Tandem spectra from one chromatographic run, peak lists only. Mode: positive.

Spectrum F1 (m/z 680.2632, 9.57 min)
peak	Product m/z	rel_int
1	678.5142	3.94
2	677.5862	2.91
3	664.4393	3.66
4	663.4662	3.19
5	368.1426	3.57
6	367.1389	4.51
7	366.1398	27.98
8	365.1356	100.00
9	338.1103	12.59
10	337.1052	53.91
11	272.1935	2.53
12	269.7354	2.35
13	175.1316	2.53
14	115.1124	4.13

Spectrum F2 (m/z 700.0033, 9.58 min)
peak	Product m/z	rel_int
1	698.4849	100.00
2	698.0179	9.94
3	697.5133	18.68
4	697.2794	3.31
5	697.0088	61.04
6	696.5085	62.55
7	696.0067	39.65
8	690.8801	3.61
9	688.4940	3.81
10	688.0009	10.14
11	429.2836	3.41
12	173.1553	5.72
13	163.0746	3.81
14	115.1125	5.22

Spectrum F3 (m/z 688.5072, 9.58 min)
peak	Product m/z	rel_int
1	688.5010	42.75
2	686.5149	23.91
3	685.5164	44.92
4	685.0161	100.00
5	510.8899	22.46
6	371.2353	31.88
7	327.7625	34.79
8	301.2073	34.06
9	299.2410	35.50
10	291.2223	32.62
11	289.2386	41.31
12	231.1938	47.83
13	173.1544	79.69
14	117.0936	27.54

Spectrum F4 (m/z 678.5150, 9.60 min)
peak	Product m/z	rel_int
1	676.6197	2.08
2	676.5585	2.35
3	675.9849	2.35
4	675.8164	2.01
5	534.4171	1.75
6	367.1437	5.78
7	366.1411	32.84
8	365.1358	100.00
9	339.1099	4.57
10	338.1070	6.18
11	337.1043	53.81
12	283.2648	2.28
13	173.1498	1.88
14	117.0897	2.28

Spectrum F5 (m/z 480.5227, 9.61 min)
peak	Product m/z	rel_int
1	435.3692	36.83
2	314.0882	40.35
3	267.2100	36.83
4	261.1086	38.59
5	256.2624	57.89
6	239.1533	36.83
7	207.0328	54.40
8	205.1018	38.59
9	192.9346	35.10
10	177.1120	38.59
11	174.1670	36.83
12	163.0761	36.83
13	141.1134	100.00
14	112.0859	63.17

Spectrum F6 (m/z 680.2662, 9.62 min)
peak	Product m/z	rel_int
1	678.5673	2.60
2	678.5051	4.54
3	677.5086	3.81
4	594.9273	1.60
5	437.8577	1.60
6	367.1409	3.47
7	366.1389	20.84
8	365.1356	100.00
9	339.1033	2.07
10	338.1063	12.09
11	337.1039	54.69
12	299.2452	1.60
13	177.1131	1.80
14	115.1111	1.60

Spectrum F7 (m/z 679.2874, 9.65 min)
peak	Product m/z	rel_int
1	677.4381	2.97
2	367.1443	10.00
3	366.1389	18.79
4	365.1357	100.00
5	339.1142	2.75
6	338.1054	14.39
7	337.2145	2.97
8	337.1045	54.83
9	298.7469	2.97
10	273.1915	2.86
11	272.7086	2.86
12	272.1966	2.86
13	269.7156	2.86
14	163.1143	2.75

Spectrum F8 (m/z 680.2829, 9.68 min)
peak	Product m/z	rel_int
1	678.5726	2.54
2	678.5181	2.93
3	663.4736	2.73
4	390.2752	2.54
5	368.1448	2.64
6	367.1467	3.03
7	366.1369	21.29
8	365.1347	100.00
9	345.2253	3.03
10	338.1058	12.21
11	337.1039	47.27
12	283.2619	3.12
13	261.1057	2.64
14	234.1714	2.44

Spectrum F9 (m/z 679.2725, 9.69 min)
peak	Product m/z	rel_int
1	677.5960	4.41
2	663.4483	6.30
3	447.3075	2.77
4	383.1390	3.90
5	367.1394	3.78
6	366.1390	18.52
7	365.7753	2.77
8	365.1353	100.00
9	338.1078	18.90
10	337.1058	64.60
11	335.1909	2.77
12	284.2552	2.77
13	173.1608	3.15
14	117.0863	3.15

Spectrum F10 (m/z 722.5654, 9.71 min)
peak	Product m/z	rel_int
1	719.5023	50.00
2	717.0440	73.07
3	715.5449	51.91
4	714.5525	61.53
5	444.3473	51.91
6	381.1114	100.00
7	283.2653	80.74
8	219.0983	51.91
9	199.1737	48.07
10	194.1739	51.91
11	175.1292	50.00
12	142.1145	48.07
13	117.0908	88.47
14	115.1106	50.00

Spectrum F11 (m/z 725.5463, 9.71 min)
peak	Product m/z	rel_int
1	723.5509	69.61
2	723.0534	61.22
3	722.5509	100.00
4	714.5376	22.02
5	381.0984	14.98
6	338.1116	13.66
7	337.0981	19.83
8	233.1771	11.46
9	189.1557	12.77
10	175.1319	13.66
11	173.1522	15.87
12	145.1193	12.77
13	129.9922	12.34
14	117.0909	22.92

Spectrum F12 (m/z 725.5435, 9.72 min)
peak	Product m/z	rel_int
1	723.5521	44.14
2	723.0527	100.00
3	722.5511	80.08
4	722.4477	6.52
5	715.5433	7.45
6	714.0408	15.64
7	382.1131	7.64
8	381.1188	8.56
9	371.2414	7.26
10	337.1039	6.33
11	269.7188	8.38
12	175.1322	7.64
13	173.1510	12.66
14	117.0898	6.33

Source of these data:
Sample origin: Homo sapiens
Mass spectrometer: maXis
Study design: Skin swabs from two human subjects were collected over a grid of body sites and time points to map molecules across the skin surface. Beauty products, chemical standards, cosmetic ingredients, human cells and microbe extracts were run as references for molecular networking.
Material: skin swab
Study: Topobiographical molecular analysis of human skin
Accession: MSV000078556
